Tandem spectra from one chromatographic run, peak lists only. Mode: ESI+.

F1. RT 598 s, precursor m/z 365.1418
'90.9769','14'
'109.0016','3'
'147.0124','2'
'158.9645','15'
'162.9950','3'
'226.9530','10'
'303.2316','2'
'363.1825','3'
'363.2086','6'
'365.1366','100'

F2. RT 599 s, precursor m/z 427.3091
'90.9772','79'
'158.9638','26'
'217.0767','23'
'223.0955','22'
'226.9488','49'
'237.1034','45'
'251.1231','27'
'295.1600','24'
'425.2180','100'
'425.2808','36'

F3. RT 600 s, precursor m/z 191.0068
'87.9767','72'
'88.9838','7'
'104.0080','100'
'105.0067','10'
'110.0819','11'
'125.0744','7'
'147.0191','10'
'148.0091','7'
'149.0817','8'
'161.1102','7'

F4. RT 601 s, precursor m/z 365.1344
'90.9770','21'
'111.0442','2'
'125.0586','2'
'158.9635','16'
'162.9972','4'
'177.0110','3'
'226.9536','18'
'280.7321','2'
'363.2471','4'
'365.1355','100'

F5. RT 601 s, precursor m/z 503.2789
'101.0738','48'
'163.0006','59'
'233.0293','44'
'250.9855','44'
'337.1199','48'
'368.9970','48'
'433.4002','48'
'457.2760','66'
'501.2759','45'
'501.3273','100'

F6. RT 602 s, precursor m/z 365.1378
'90.9760','16'
'134.0713','2'
'158.9645','16'
'181.0807','2'
'184.9104','2'
'226.9500','17'
'243.1048','5'
'299.1069','2'
'363.2646','3'
'365.1367','100'

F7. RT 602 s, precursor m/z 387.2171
'168.0739','35'
'169.0323','63'
'173.9752','17'
'190.9615','19'
'211.8156','18'
'233.0350','29'
'239.0558','22'
'259.0037','18'
'341.1701','27'
'385.2498','100'

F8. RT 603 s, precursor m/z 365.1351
'90.9772','9'
'158.9643','12'
'226.9140','3'
'226.9510','9'
'227.9522','2'
'231.0602','2'
'263.1299','2'
'363.1977','4'
'363.2775','3'
'365.1370','100'

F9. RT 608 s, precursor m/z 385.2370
'156.1420','2'
'283.1552','3'
'324.3184','3'
'325.3245','3'
'340.3267','2'
'342.0161','2'
'358.9330','2'
'383.1521','2'
'383.2928','5'
'385.2340','100'

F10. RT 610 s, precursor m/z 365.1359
'90.9785','7'
'105.0085','3'
'158.9634','14'
'179.0630','3'
'223.0128','3'
'226.9517','16'
'249.1110','4'
'298.9681','5'
'363.1898','5'
'365.1364','100'

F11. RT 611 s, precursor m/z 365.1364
'90.9771','9'
'137.0571','3'
'158.9389','2'
'158.9644','6'
'162.9979','2'
'226.9506','11'
'295.1176','3'
'298.9781','3'
'363.1395','2'
'365.1374','100'

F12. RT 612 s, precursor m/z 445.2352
'123.0219','3'
'137.0549','4'
'258.9051','4'
'263.9580','3'
'319.1064','4'
'379.0835','4'
'389.1625','4'
'443.2377','7'
'443.3419','35'
'445.2392','100'

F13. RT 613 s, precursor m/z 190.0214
'87.0172','6'
'87.9778','28'
'104.0085','100'
'105.0118','7'
'105.9856','7'
'122.0206','17'
'123.0226','8'
'125.0319','6'
'147.0144','15'
'148.0103','7'

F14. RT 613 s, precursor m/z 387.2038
'123.0410','67'
'148.0099','27'
'151.0186','23'
'169.0352','58'
'255.1244','23'
'341.1920','57'
'368.3938','30'
'385.1665','23'
'385.2059','62'
'385.2615','100'

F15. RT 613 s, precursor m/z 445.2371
'175.1056','4'
'195.9674','5'
'226.9491','4'
'249.0728','4'
'263.9589','4'
'352.9586','4'
'399.2325','6'
'443.2165','5'
'443.3299','57'
'445.2390','100'

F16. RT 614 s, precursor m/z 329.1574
'90.9779','11'
'137.0551','6'
'161.0471','7'
'183.0203','7'
'208.1288','9'
'253.1023','6'
'286.9817','8'
'290.9530','8'
'327.1963','6'
'329.1570','100'

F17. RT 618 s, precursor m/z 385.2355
'87.9767','10'
'126.8592','6'
'168.0377','6'
'233.0280','7'
'255.1191','6'
'341.1790','6'
'368.3896','11'
'383.1700','8'
'383.2768','46'
'385.2375','100'

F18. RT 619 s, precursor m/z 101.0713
'100.1124','13'
'101.0420','2'
'101.0715','100'
'101.1170','2'

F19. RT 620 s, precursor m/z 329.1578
'90.9801','16'
'123.0431','7'
'137.0546','10'
'139.0721','7'
'158.9623','11'
'164.0914','8'
'280.9983','9'
'283.1437','9'
'327.1815','8'
'329.1572','100'

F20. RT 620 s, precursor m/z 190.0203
'87.9771','42'
'98.0862','10'
'104.0089','100'
'105.0021','12'
'106.0383','10'
'122.0189','20'
'124.9627','9'
'133.0635','9'
'147.0133','37'
'190.0226','9'

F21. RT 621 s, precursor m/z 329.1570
'90.9785','21'
'105.0031','21'
'123.0029','10'
'207.0718','9'
'243.9897','9'
'261.0044','8'
'283.1498','26'
'327.1533','9'
'327.2153','10'
'329.1591','100'

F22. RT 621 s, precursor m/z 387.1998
'168.0366','30'
'190.0177','45'
'191.0153','43'
'195.0979','25'
'234.0356','25'
'255.1166','85'
'341.1898','32'
'385.1839','32'
'385.2482','100'
'385.2822','70'

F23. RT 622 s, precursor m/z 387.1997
'82.0253','7'
'104.0097','12'
'168.0413','11'
'169.0313','19'
'170.0311','8'
'191.0116','13'
'298.1429','7'
'317.0804','7'
'385.2607','40'
'387.1964','100'

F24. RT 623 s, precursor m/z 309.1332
'107.9658','7'
'153.0538','7'
'158.9523','8'
'163.0002','12'
'195.9691','12'
'241.0464','11'
'266.9633','8'
'307.1415','8'
'307.1842','14'
'309.1313','100'

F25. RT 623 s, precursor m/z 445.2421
'105.0064','5'
'158.9655','6'
'195.9716','12'
'226.9533','10'
'255.0092','8'
'263.9551','5'
'341.1956','9'
'443.2292','14'
'443.3343','32'
'445.2372','100'

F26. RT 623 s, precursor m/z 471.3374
'153.1789','83'
'203.0298','98'
'207.0909','87'
'243.0577','57'
'255.0163','67'
'295.9019','100'
'319.0415','78'
'333.0153','57'
'337.1021','85'
'468.9908','59'

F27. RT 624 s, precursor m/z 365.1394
'90.9770','10'
'105.0323','1'
'158.9647','12'
'162.9963','2'
'226.9526','12'
'307.1814','1'
'309.0931','1'
'363.1378','2'
'363.1785','5'
'365.1368','100'

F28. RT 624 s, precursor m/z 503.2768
'283.1623','9'
'349.1774','14'
'363.2029','9'
'435.1982','9'
'437.1953','11'
'457.2741','15'
'474.7667','9'
'501.2256','12'
'501.3250','22'
'503.2820','100'

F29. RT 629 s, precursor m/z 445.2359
'90.9774','7'
'163.0049','7'
'195.9738','16'
'263.9596','10'
'399.9406','10'
'400.2411','12'
'443.2290','12'
'443.3010','28'
'443.3318','51'
'445.2395','100'

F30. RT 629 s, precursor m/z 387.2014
'148.0154','10'
'149.0129','6'
'168.0362','16'
'186.0250','5'
'189.9392','6'
'341.1919','12'
'367.9594','6'
'385.1750','13'
'385.2583','25'
'387.1980','100'

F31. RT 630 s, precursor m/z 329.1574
'90.9749','5'
'105.0034','3'
'123.0437','12'
'162.9932','3'
'208.1244','4'
'255.1170','7'
'283.1482','5'
'327.1094','4'
'327.2067','4'
'329.1575','100'

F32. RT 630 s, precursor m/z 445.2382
'213.9815','8'
'226.9483','5'
'263.9555','10'
'317.2020','5'
'331.9457','10'
'399.2388','12'
'443.2608','6'
'443.2928','7'
'443.3375','49'
'445.2356','100'

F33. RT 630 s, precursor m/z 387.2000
'123.0417','11'
'169.0316','5'
'195.9697','5'
'255.1146','9'
'295.0614','5'
'341.1883','6'
'385.1800','12'
'385.2557','16'
'385.2836','16'
'387.1997','100'

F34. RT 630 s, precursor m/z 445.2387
'195.9726','4'
'298.0145','3'
'300.9954','3'
'315.1938','4'
'331.9435','10'
'389.1599','5'
'399.2329','6'
'443.2304','9'
'443.3325','47'
'445.2384','100'

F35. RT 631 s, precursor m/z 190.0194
'87.9756','37'
'104.0080','100'
'105.0020','14'
'107.0575','9'
'122.0195','27'
'130.0179','12'
'135.1020','9'
'147.0098','9'
'149.0801','13'
'162.0773','8'

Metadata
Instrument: impact
Method: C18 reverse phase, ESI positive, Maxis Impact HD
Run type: blank
Dataset: Malawi Legume Study
